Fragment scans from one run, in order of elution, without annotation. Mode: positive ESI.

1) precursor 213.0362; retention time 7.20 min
107.1247[6] 125.0148[7] 139.0409[6] 149.1230[15] 153.1873[27] 155.0801[12] 157.1406[4] 171.1786[7] 177.1717[15] 183.1470[4] 185.2392[32] 194.1879[15] 195.2329[100] 196.0582[5]

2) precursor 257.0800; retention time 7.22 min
98.9748[5] 213.0364[10] 214.0398[41] 214.9555[2] 215.0313[31] 257.0770[100]

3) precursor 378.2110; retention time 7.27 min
97.1067[33] 99.0826[33] 101.1019[19] 111.1492[16] 113.1416[24] 115.0463[40] 141.0578[16] 157.1294[27] 248.2311[39] 318.1918[13] 343.1957[15] 359.4085[22] 360.2795[100] 361.2039[55]

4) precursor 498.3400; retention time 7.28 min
104.1066[4] 184.0730[100] 185.0766[40] 186.0774[32] 480.3341[3] 498.3452[3]

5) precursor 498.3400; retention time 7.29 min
184.0793[92] 185.0691[38] 186.0685[20] 478.4089[3] 479.3806[62] 480.3641[100] 481.1574[2]

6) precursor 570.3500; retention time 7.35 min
184.0958[16] 371.2969[2] 510.3641[12] 511.4179[4] 552.4447[100] 553.4742[26]

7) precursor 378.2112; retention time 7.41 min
97.0766[35] 99.0952[62] 101.0414[16] 111.0747[22] 113.0892[33] 115.1356[50] 123.1248[30] 141.1474[26] 157.0800[24] 248.1187[37] 318.2240[17] 343.2015[27] 360.2693[100] 361.1918[73]

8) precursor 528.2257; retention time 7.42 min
96.0803[100] 184.0731[23] 469.2698[3] 528.2271[16]

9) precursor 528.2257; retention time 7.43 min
184.0907[61] 241.2140[17] 322.1913[7] 377.1659[10] 378.2884[33] 387.3069[17] 433.2532[7] 448.3376[16] 469.3497[11] 472.1948[38] 493.3631[4] 509.4772[7] 510.4484[100] 511.4094[20]

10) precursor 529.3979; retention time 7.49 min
124.9939[2] 184.0531[100] 185.0391[20] 511.4113[34] 512.4105[93] 529.3934[27]

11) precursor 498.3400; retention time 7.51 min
104.1066[38] 105.1099[12] 184.0730[100] 185.0766[34] 186.0774[18] 479.3314[4] 480.3336[7] 498.3447[18]

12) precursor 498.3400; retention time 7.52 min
184.1450[24] 185.1014[7] 479.4149[100] 480.2832[20]

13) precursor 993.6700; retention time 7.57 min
104.1067[62] 105.1099[12] 124.9996[2] 184.0730[100] 185.0766[20] 186.0774[8] 258.1096[3] 478.3286[8] 479.3317[11] 480.3341[7] 496.3394[41] 497.3426[62] 498.3446[41]

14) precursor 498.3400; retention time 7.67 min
104.1066[45] 105.1098[13] 184.0729[100] 185.0766[43] 186.0772[26] 315.2781[3] 480.3349[9] 498.3445[16]

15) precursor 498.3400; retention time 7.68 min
104.1083[9] 105.0985[5] 184.0600[35] 185.0550[14] 186.0720[6] 478.4290[4] 479.3894[100] 480.3528[92]

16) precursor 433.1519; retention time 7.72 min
215.1331[9] 222.9918[6] 245.0096[7] 271.1707[12] 279.0761[26] 307.3705[5] 321.0101[24] 335.1708[61] 377.0993[99] 387.4389[5] 397.3539[10] 414.3923[7] 415.3475[100] 416.2361[18]

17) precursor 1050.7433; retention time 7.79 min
104.1067[57] 105.1099[2] 124.9996[3] 184.0731[100] 185.0767[4] 258.1097[3] 504.3441[9] 511.3879[9] 522.3551[47] 523.3578[10] 529.3983[47] 530.4017[10]

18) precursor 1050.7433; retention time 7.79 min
504.3922[15] 511.4323[15] 522.3856[100] 523.3827[3] 528.7156[7] 529.4349[97] 530.1312[2] 536.3927[8] 543.4543[7] 625.4763[42] 631.5740[2] 632.5665[41] 991.7553[2]

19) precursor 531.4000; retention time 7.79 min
104.1066[41] 105.1099[13] 124.9993[2] 184.0730[100] 185.0766[34] 186.0773[26] 348.3391[3] 513.3939[8] 531.4033[14]

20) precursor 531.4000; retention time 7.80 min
184.0867[32] 185.0831[12] 186.0949[5] 512.4743[100] 513.4526[99]

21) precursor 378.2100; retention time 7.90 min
97.0526[44] 99.0452[52] 101.0353[26] 111.0341[20] 113.0741[25] 115.0443[43] 123.1388[29] 157.0441[28] 195.1011[24] 248.0814[34] 318.0825[27] 343.2183[21] 360.3340[100] 361.2134[80]

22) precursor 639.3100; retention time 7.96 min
337.0224[3] 338.0259[4] 339.0267[2] 393.0852[6] 394.0886[10] 395.0906[7] 470.1203[2] 471.1219[2] 525.1794[3] 526.1825[17] 527.1852[32] 582.2446[29] 583.2476[100] 639.3102[16]

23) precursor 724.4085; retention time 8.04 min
309.3631[19] 593.4232[21] 594.5214[25] 618.1598[22] 621.3354[21] 663.4704[31] 664.4949[21] 665.4660[34] 666.4861[27] 675.5150[24] 689.5882[30] 705.5112[22] 706.5974[100] 707.6191[80]

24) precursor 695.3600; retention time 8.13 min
184.1052[23] 377.1398[19] 393.3892[19] 437.2571[23] 451.3339[27] 507.3017[25] 565.3679[50] 607.4532[22] 621.3513[25] 635.4630[55] 637.5281[26] 677.3743[100] 678.4579[73] 686.5985[19]

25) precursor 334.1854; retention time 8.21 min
97.1171[39] 99.1268[20] 101.0038[41] 113.0216[25] 115.1505[23] 157.1490[17] 167.1326[18] 169.1052[25] 171.0410[35] 215.1404[18] 274.1577[16] 299.2308[20] 316.2127[58] 317.2710[100]

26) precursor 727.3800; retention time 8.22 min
268.8820[2] 369.1810[7] 557.1963[3] 613.2673[32] 655.7244[2] 669.3295[100] 727.3824[35]

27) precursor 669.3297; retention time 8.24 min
181.0257[20] 189.0307[3] 227.0467[4] 245.0933[8] 283.1089[12] 313.1193[33] 339.1716[3] 353.1870[3] 369.1816[100] 383.1971[3] 501.1431[4] 557.2057[53] 613.2681[80] 669.3301[33]

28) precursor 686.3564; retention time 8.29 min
386.1491[8] 401.2106[5] 556.5106[3] 626.5612[3] 651.4041[4] 668.5740[9] 669.4387[100]

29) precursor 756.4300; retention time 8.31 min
626.4923[3] 635.2454[3] 669.4066[100] 696.4850[3] 697.5950[2] 721.5865[2] 737.8480[2] 738.6414[7] 739.6776[5] 747.4381[11]

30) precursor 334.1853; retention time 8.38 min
99.0810[25] 101.0886[34] 109.1467[13] 111.1278[15] 115.1294[19] 149.0430[13] 155.1698[14] 157.0863[18] 167.1849[24] 169.2136[27] 171.1579[27] 299.2051[28] 316.2417[61] 317.1588[100]

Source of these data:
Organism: Homo sapiens
MS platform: LTQ Velos ETD
Study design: Plasma lipidomics (LC-MS/MS) and metabolomics of patients with undiagnosed diseases and their family members, compared with a reference population of healthy individuals. Runs include blanks and NIST plasma and pooled QC samples across batches.
Method: LC-MS/MS lipidomics, positive mode
Material: blood plasma
Study: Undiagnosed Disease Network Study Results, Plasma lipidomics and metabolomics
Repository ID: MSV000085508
